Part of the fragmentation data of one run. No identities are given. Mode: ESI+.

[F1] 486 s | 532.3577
89.058 16
102.067 16
133.088 43
155.098 20
166.093 9
177.114 17
221.135 13
232.131 18
293.240 11
380.294 12
380.348 9
395.224 8
396.733 10
521.372 13
521.869 14
529.357 11
530.405 15
532.358 999

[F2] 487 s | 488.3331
89.061 34
102.067 15
133.086 52
134.089 15
168.104 12
177.113 12
210.118 26
221.156 17
233.121 22
243.119 13
297.311 18
351.182 12
362.289 11
363.137 13
418.903 11
424.784 19
464.148 15
488.333 999

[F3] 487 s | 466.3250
89.062 999
95.048 519
109.027 519
121.967 826
124.079 557
133.088 922
155.101 519
175.096 596
243.152 538
254.296 519
323.152 577
329.203 538
379.246 730
391.201 596
396.332 481
407.330 442
409.325 481
463.709 481

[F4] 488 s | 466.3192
89.048 67
117.093 69
155.106 115
159.008 69
177.105 77
182.893 69
184.889 56
198.124 61
201.165 51
213.055 85
221.131 131
270.975 64
280.998 72
341.211 61
379.101 56
463.327 54
464.125 64
466.319 999

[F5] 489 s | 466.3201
89.060 40
95.084 51
123.037 44
125.096 32
133.083 78
155.098 66
221.137 65
225.050 44
231.062 36
243.866 38
261.114 53
312.327 74
316.855 34
323.246 49
463.305 55
463.422 53
464.419 34
466.318 999

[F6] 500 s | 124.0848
83.069 24
124.087 999

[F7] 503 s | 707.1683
145.089 33
167.058 37
226.042 35
229.057 37
269.982 40
286.259 38
290.012 40
301.071 41
359.034 38
370.823 54
372.106 44
431.090 43
586.551 46
651.700 38
705.229 49
705.481 67
705.543 49
707.169 999

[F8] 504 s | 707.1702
223.060 24
224.042 15
226.040 19
286.001 17
287.014 16
299.071 24
301.059 16
357.067 32
371.098 21
372.106 16
373.094 38
374.102 24
429.094 17
431.082 15
433.086 16
644.003 16
705.493 41
707.170 999

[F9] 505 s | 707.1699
208.032 14
224.066 49
225.043 20
285.013 15
299.060 15
300.061 25
301.057 21
342.877 14
358.063 19
362.022 15
371.106 24
372.088 21
373.105 23
431.093 17
447.114 15
449.107 18
486.314 14
707.166 999

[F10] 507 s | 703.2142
223.062 214
225.042 460
281.048 255
283.035 156
297.081 337
299.062 863
300.079 156
355.069 551
356.071 267
357.069 214
359.010 140
371.102 999
372.100 247
373.098 354
429.089 189
445.123 691
446.121 247
447.117 243

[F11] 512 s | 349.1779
162.903 59
199.139 53
252.073 72
277.939 50
303.836 56
326.937 53
349.181 999

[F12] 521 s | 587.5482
112.077 60
162.913 60
182.896 63
193.177 73
206.011 81
207.097 60
209.082 92
233.182 87
248.860 92
284.805 60
289.946 63
321.134 60
326.800 63
361.186 66
424.376 79
426.761 73
558.020 63
587.551 999

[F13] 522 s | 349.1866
98.984 56
208.113 50
233.109 74
314.160 62
347.018 59
347.158 106
347.347 56
349.184 999

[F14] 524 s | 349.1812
165.062 31
181.121 38
233.094 31
241.098 34
306.939 27
347.186 74
349.184 999

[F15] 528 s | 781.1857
145.044 110
162.910 140
208.890 77
358.074 90
442.708 80
445.121 140
446.127 150
456.366 84
461.368 110
479.335 120
545.192 100
570.632 90
620.776 84
621.362 107
642.414 80
652.839 90
734.882 80
781.192 999

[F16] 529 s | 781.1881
223.063 31
297.083 41
299.066 52
300.065 27
356.069 38
357.070 42
371.102 59
372.108 32
373.094 47
374.104 27
445.112 31
447.106 28
469.340 26
504.126 28
505.104 39
506.111 35
768.545 31
781.189 999

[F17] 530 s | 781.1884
223.065 57
226.039 19
285.017 28
297.081 20
299.062 45
300.072 19
301.064 52
355.061 33
356.072 42
371.098 71
372.102 61
373.107 44
425.013 19
445.117 24
447.116 29
778.827 25
779.241 21
781.187 999

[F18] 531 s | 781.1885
225.031 16
297.085 20
299.065 41
300.059 33
355.068 42
356.077 37
357.079 26
359.027 37
371.104 47
372.099 26
373.099 25
374.092 30
430.092 19
431.087 22
447.123 41
448.108 22
777.570 15
781.190 999

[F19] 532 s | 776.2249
167.051 248
167.076 225
225.044 248
248.985 278
285.018 473
297.085 213
299.062 745
355.071 999
356.101 219
357.068 461
371.097 987
372.091 266
373.107 355
429.089 544
430.093 278
445.118 384
446.126 337
503.102 266

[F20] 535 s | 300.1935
142.969 958
235.900 750
242.847 708
253.176 750
254.179 999
298.116 833

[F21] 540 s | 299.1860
105.068 62
162.897 68
184.884 71
193.159 53
229.148 87
253.176 71
299.183 999

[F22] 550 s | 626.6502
80.948 43
190.901 144
208.912 49
243.933 54
245.937 49
256.940 36
289.949 50
328.908 36
332.954 42
333.951 39
414.023 39
414.976 63
478.994 53
540.002 36
541.022 99
622.043 48
623.030 999
624.034 424

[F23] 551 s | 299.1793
111.080 72
142.075 54
177.109 46
184.898 52
215.096 106
216.073 63
216.124 89
233.987 49
268.994 52
299.183 999

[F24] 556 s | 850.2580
149.045 198
226.039 190
281.053 218
299.029 182
299.062 198
303.021 198
355.070 586
356.071 671
359.033 247
361.028 328
371.101 999
372.106 368
373.077 283
373.113 182
430.075 182
445.126 348
446.117 368
850.257 222

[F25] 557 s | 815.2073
149.041 115
239.099 280
299.064 567
300.062 223
331.240 165
344.982 182
355.071 999
356.072 398
357.076 135
373.076 175
429.086 105
430.083 155
445.105 108
446.103 108
503.096 179
504.103 125
577.125 175
812.571 111

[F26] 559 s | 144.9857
85.063 47
121.966 999
122.967 81
123.965 47
134.968 59
137.989 43
143.075 47

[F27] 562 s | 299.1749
126.059 957
132.986 707
184.883 957
228.900 791
231.891 666
270.896 666
284.021 957
297.159 833
297.230 874
297.284 999

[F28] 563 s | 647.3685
102.096 536
140.897 585
175.133 560
179.914 536
196.859 560
203.052 633
217.107 609
264.271 999
285.053 755
309.103 536
318.990 633
356.071 585
409.101 585
415.294 706
612.751 560
620.401 633
626.021 560
645.545 901

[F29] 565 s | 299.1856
133.080 444
160.975 500
175.081 638
188.120 666
190.878 611
253.079 638
253.179 999
254.158 722
262.944 638
263.164 444
284.174 805
297.137 555

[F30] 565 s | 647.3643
108.086 70
133.973 67
173.077 89
190.977 64
233.029 73
262.143 73
308.863 56
316.844 59
338.206 84
371.004 56
373.021 56
373.235 75
481.085 64
563.888 100
566.234 78
587.544 84
645.611 61
647.367 999

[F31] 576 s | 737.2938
123.039 64
185.119 79
319.875 74
347.147 79
386.985 54
388.249 64
409.953 84
430.921 84
456.060 56
457.248 145
553.625 87
569.381 999
570.383 316
571.093 69
577.055 59
587.381 56
668.128 59
688.684 59

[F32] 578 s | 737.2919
148.947 69
234.036 86
284.969 82
290.894 86
308.837 96
319.046 76
416.668 82
525.363 106
569.302 76
569.382 999
570.386 460
571.386 72
576.028 117
577.272 72
670.865 89
670.955 76
698.106 72
733.526 124

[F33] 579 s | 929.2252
184.883 123
219.107 115
225.039 160
285.018 168
355.068 266
371.105 401
373.103 279
392.741 131
429.092 164
445.121 242
446.120 119
447.115 242
504.096 156
518.937 131
569.380 139
924.827 115
926.286 176
929.225 999

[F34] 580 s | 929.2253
223.067 65
224.055 60
285.006 105
285.049 67
286.989 60
297.079 74
301.064 143
355.073 181
356.065 96
361.021 60
371.100 168
372.100 221
373.092 94
429.082 78
445.118 141
447.114 69
505.105 76
929.225 999

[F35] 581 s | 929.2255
286.013 99
297.088 85
299.060 153
300.060 93
355.069 130
356.080 124
357.067 68
360.032 91
361.027 85
370.125 101
371.101 296
372.104 128
373.090 99
429.032 72
445.119 81
447.111 97
926.257 99
929.229 999

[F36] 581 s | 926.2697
149.046 340
223.051 303
228.044 325
299.072 280
300.059 530
355.071 855
357.066 409
359.037 651
371.100 999
372.102 568
373.090 280
422.728 318
429.093 757
430.086 553
445.121 477
446.114 477
922.018 340
923.033 295

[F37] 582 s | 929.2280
155.103 89
225.042 129
286.010 60
299.070 64
301.064 93
356.068 65
359.026 89
371.089 80
429.065 76
430.100 58
445.116 80
459.129 69
485.019 64
498.773 80
874.026 87
926.286 93
927.261 129
929.222 999

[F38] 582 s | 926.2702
223.068 327
225.045 269
285.010 526
285.986 216
301.056 216
305.011 199
342.011 193
355.068 836
359.032 304
362.008 310
371.102 999
375.097 298
429.082 339
430.078 339
445.119 216
520.144 216
922.035 327
922.975 199

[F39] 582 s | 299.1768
89.061 51
99.045 53
129.003 29
132.992 36
149.092 53
184.887 37
207.139 51
225.111 49
231.971 31
233.064 48
242.150 37
253.176 32
256.141 44
282.976 42
284.175 41
297.237 27
299.181 999

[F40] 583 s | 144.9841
85.064 16
114.958 25
121.965 999
123.962 44
131.963 101
144.983 311

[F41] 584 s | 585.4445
80.947 999
175.066 651
190.900 906
192.900 581
208.912 767
248.861 813
249.078 651
272.038 813
282.271 860
363.169 627
374.000 813
407.355 813
415.027 836
427.495 674
499.299 674
543.036 883
582.398 860
583.032 767

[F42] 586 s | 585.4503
80.946 20
190.901 26
192.104 13
208.914 18
231.103 20
248.860 24
250.141 18
277.116 17
325.274 12
332.983 11
363.125 12
415.014 13
428.991 14
529.385 32
531.477 12
540.432 13
583.441 15
585.449 999

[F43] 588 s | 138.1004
80.952 54
95.059 80
96.074 51
97.077 63
98.055 63
110.072 51
116.967 49
121.042 83
124.108 86
138.102 999

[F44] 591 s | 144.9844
117.980 31
119.977 20
121.966 999
123.965 49
131.960 109
144.983 333

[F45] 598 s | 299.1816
129.985 52
132.079 52
184.884 38
233.004 40
242.101 70
275.840 42
283.180 66
299.184 999

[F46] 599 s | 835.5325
136.089 70
171.058 76
171.996 98
173.077 999
207.009 73
232.066 73
333.169 66
347.038 98
423.937 63
443.953 66
521.235 82
570.062 79
602.934 89
609.026 66
610.082 98
667.119 104
687.460 104
823.075 98

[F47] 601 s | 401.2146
113.062 85
166.950 85
191.136 81
195.080 94
244.892 106
247.931 97
278.077 163
317.978 113
325.155 78
326.140 85
346.041 85
352.679 404
353.676 188
355.183 81
360.681 106
378.009 119
398.290 94
399.307 999

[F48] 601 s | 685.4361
685.436 999

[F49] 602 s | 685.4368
685.438 999

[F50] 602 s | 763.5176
98.071 103
101.072 999
102.075 127
178.110 37
315.191 41
380.753 42
393.721 37
429.240 39
496.262 50
552.316 88
565.976 41
570.384 39
598.303 42
608.261 46
627.894 39
664.319 41
673.294 42
732.049 48

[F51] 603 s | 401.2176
90.976 106
254.922 98
278.084 96
352.678 590
353.186 414
353.676 282
354.174 176
360.188 153
367.999 199
368.993 106
373.196 96
377.998 241
379.002 186
387.008 352
387.210 93
397.731 104
399.210 106
399.309 999

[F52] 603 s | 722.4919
283.089 13
383.138 28
439.201 53
495.260 48
496.265 11
551.333 49
552.341 19
555.332 12
607.391 60
608.393 13
663.458 107
664.458 52
665.457 15
685.437 999
686.438 293
687.443 23
703.449 20
720.818 14

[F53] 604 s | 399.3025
116.975 116
262.051 75
264.023 154
264.111 75
264.155 75
295.155 79
296.309 104
336.998 94
352.680 189
352.704 116
353.179 185
353.677 82
367.998 91
379.328 104
383.006 132
387.003 148
397.288 88
399.307 999

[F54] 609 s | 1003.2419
173.079 85
217.109 73
223.062 85
225.047 79
240.095 166
274.913 93
280.996 79
286.005 82
355.076 137
371.100 245
372.101 312
462.938 79
489.073 91
594.736 120
685.847 99
834.954 76
931.832 79
1003.245 999

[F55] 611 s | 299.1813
86.060 40
90.969 26
163.047 47
174.997 38
179.073 30
185.884 27
207.009 35
232.110 41
251.999 24
252.028 46
257.999 27
272.960 26
283.173 24
297.147 27
297.212 34
297.239 49
299.184 999

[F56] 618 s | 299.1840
111.077 70
129.985 103
132.988 41
163.153 59
164.003 82
177.108 72
184.877 44
200.061 44
217.133 54
252.100 41
253.034 82
253.134 57
253.175 51
263.210 67
297.138 46
299.181 999

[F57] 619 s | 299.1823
82.944 61
89.056 39
90.974 84
129.989 50
132.981 52
184.888 43
200.113 30
231.059 45
253.055 46
253.186 30
283.162 41
297.240 78
299.184 999

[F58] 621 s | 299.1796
82.945 147
115.964 48
184.896 63
200.150 78
213.015 120
216.972 60
251.120 54
253.174 111
254.177 57
271.177 48
277.998 54
297.164 54
297.200 84
299.183 999

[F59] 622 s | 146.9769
80.959 76
116.950 45
120.966 52
123.963 999
126.007 47
133.962 169
146.977 159

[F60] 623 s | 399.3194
80.948 198
115.965 206
125.026 190
129.993 306
135.004 281
148.958 206
173.079 264
197.975 198
233.967 198
243.948 190
335.986 198
367.014 215
368.013 405
377.018 215
377.996 999
387.006 347
397.283 306
397.374 297

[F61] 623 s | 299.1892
129.986 555
163.000 577
184.891 533
185.886 511
190.899 999
238.117 688
250.973 511

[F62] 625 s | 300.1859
90.975 440
129.983 373
132.985 288
158.965 356
188.079 390
218.128 559
228.113 322
252.965 305
253.174 288
255.179 373
256.065 373
257.178 390
276.042 390
282.160 322
283.177 406
298.191 440
298.242 542
300.184 999

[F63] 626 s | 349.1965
132.988 702
173.077 919
183.120 999
191.098 594
211.094 459
221.090 540
228.986 540
237.918 594
280.914 594
296.005 513
304.297 648
321.041 594
329.172 675
347.178 486
347.254 864

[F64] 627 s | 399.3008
80.953 550
115.964 550
147.005 699
152.941 599
155.059 674
191.903 824
206.192 674
247.931 649
255.060 624
274.927 624
299.168 599
329.235 649
348.988 999
350.952 599
357.966 624
378.035 799
378.993 774
382.861 599

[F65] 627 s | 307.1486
82.943 12
90.981 33
167.999 29
169.987 12
195.901 14
236.992 23
240.155 16
247.085 13
264.888 21
266.153 18
266.940 13
281.986 12
305.157 999
307.153 53

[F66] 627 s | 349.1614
139.038 520
177.011 480
188.998 660
213.009 639
216.019 320
221.115 460
223.093 500
226.893 440
236.931 559
254.890 320
290.105 460
304.143 559
323.045 340
347.168 999
347.199 440

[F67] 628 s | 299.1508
115.965 296
132.989 407
151.075 462
162.052 370
173.077 481
213.041 407
232.065 351
239.194 592
253.176 999
283.173 684
297.220 351

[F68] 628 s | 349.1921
82.946 336
149.111 131
152.076 156
157.987 147
220.024 156
246.150 188
247.008 188
279.985 164
291.194 131
292.162 237
309.201 188
347.169 999
347.277 205

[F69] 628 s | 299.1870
80.924 545
129.985 575
132.987 575
165.072 999
195.139 817
231.057 605
252.875 969
253.166 484
254.875 666
297.159 636
